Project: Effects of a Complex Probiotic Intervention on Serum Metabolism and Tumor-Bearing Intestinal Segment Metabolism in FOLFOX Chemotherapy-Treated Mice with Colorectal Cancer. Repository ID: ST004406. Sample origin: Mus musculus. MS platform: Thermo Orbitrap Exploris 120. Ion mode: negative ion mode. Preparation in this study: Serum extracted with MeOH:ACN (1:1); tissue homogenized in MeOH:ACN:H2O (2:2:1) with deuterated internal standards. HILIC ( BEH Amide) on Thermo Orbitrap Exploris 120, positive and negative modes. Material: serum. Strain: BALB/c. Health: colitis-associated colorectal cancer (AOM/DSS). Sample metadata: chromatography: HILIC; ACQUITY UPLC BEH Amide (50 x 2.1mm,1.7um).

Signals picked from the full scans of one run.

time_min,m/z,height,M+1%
0.14,141.016,2.8e6,-
0.20,353.825,4.7e6,-
0.20,433.733,3.4e6,-
0.20,387.785,3.1e6,-
0.22,201.022,3.3e8,8
0.22,188.985,1.4e8,6
0.22,349.001,3.6e7,16
0.22,931.611,2.9e7,-
0.22,335.058,1.4e7,-
0.22,204.980,3.2e6,-
0.22,121.065,2.8e6,-
0.22,245.011,2.5e6,-
0.22,563.279,2.1e6,-
0.22,199.006,2.0e6,-
0.22,351.017,2.0e6,-
0.23,465.303,1.5e9,30
0.23,172.991,3.6e8,6
0.23,321.042,1.9e8,17
0.23,187.006,1.4e8,9
0.23,479.318,7.6e7,32
0.23,477.302,4.1e7,34
0.23,333.006,3.7e7,16
0.23,493.333,3.1e7,35
0.23,203.001,2.0e7,7
0.23,463.287,1.2e7,38
0.23,363.016,1.1e7,21
0.23,491.318,8.5e6,33
0.23,153.019,7.6e6,-
0.23,337.037,7.4e6,-
0.23,547.305,5.1e6,-
0.23,259.081,3.6e6,-
0.23,265.147,3.2e6,-
0.23,335.022,2.7e6,-
0.23,253.049,2.3e6,-
0.23,353.032,2.3e6,-
0.23,505.333,2.2e6,-
0.23,507.313,1.9e6,-
0.24,311.167,6.8e7,19
0.24,325.183,5.8e7,22
0.24,339.198,3.2e7,23
0.24,481.297,5.3e6,-
0.24,509.328,3.4e6,20
0.24,245.048,3.4e6,-
0.24,253.017,1.9e6,-
0.25,212.001,1.8e9,8
0.25,297.152,2.1e7,15
0.25,188.001,1.3e7,-
0.25,462.966,8.5e6,-
0.25,79.957,8.2e6,-
0.25,126.904,5.7e6,-
0.25,79.955,4.1e6,-
0.25,132.045,3.5e6,-
0.26,602.444,5.7e7,37
0.26,574.449,3.8e7,35
0.26,616.459,2.7e7,37
0.26,588.464,2.3e7,-
0.26,677.533,1.8e7,-
0.26,223.027,1.5e7,-
0.26,429.372,1.4e7,-
0.26,217.017,1.3e7,-
0.26,588.428,1.2e7,-
0.26,239.058,1.2e7,-
0.26,425.162,1.1e7,-
0.26,986.751,1.1e7,49
0.26,699.517,1.0e7,45
0.26,651.518,1.0e7,-
0.26,313.077,9.5e6,-
0.26,701.532,9.5e6,48
0.26,165.040,9.2e6,-
0.26,984.737,9.1e6,63
0.26,1012.767,7.8e6,69
0.26,1010.752,7.1e6,65
0.26,560.433,6.9e6,-
0.26,498.099,4.7e6,-
0.26,723.517,4.0e6,-
0.26,630.474,3.5e6,-
0.26,1038.782,2.1e6,-
0.27,415.305,1.1e8,-
0.27,413.198,1.2e7,-
0.27,653.298,1.1e7,38
0.27,988.768,6.0e6,54
0.27,960.738,5.9e6,82
0.27,211.133,5.1e6,-
0.27,141.016,4.1e6,-
0.27,279.994,3.1e6,-
0.27,233.011,2.8e6,-
0.27,257.138,2.7e6,-
0.27,1016.796,2.2e6,-
0.27,218.996,1.9e6,-
0.29,413.289,7.5e7,-
0.29,239.128,4.4e7,-
0.29,195.138,3.6e7,-
0.29,605.462,1.9e7,-
0.30,429.193,1.5e7,-
0.30,337.309,8.1e6,-
0.30,339.325,6.9e6,-
0.31,281.247,2.2e9,19
0.31,327.231,9.0e8,24
0.31,303.232,8.8e8,22
0.31,329.247,2.1e8,24
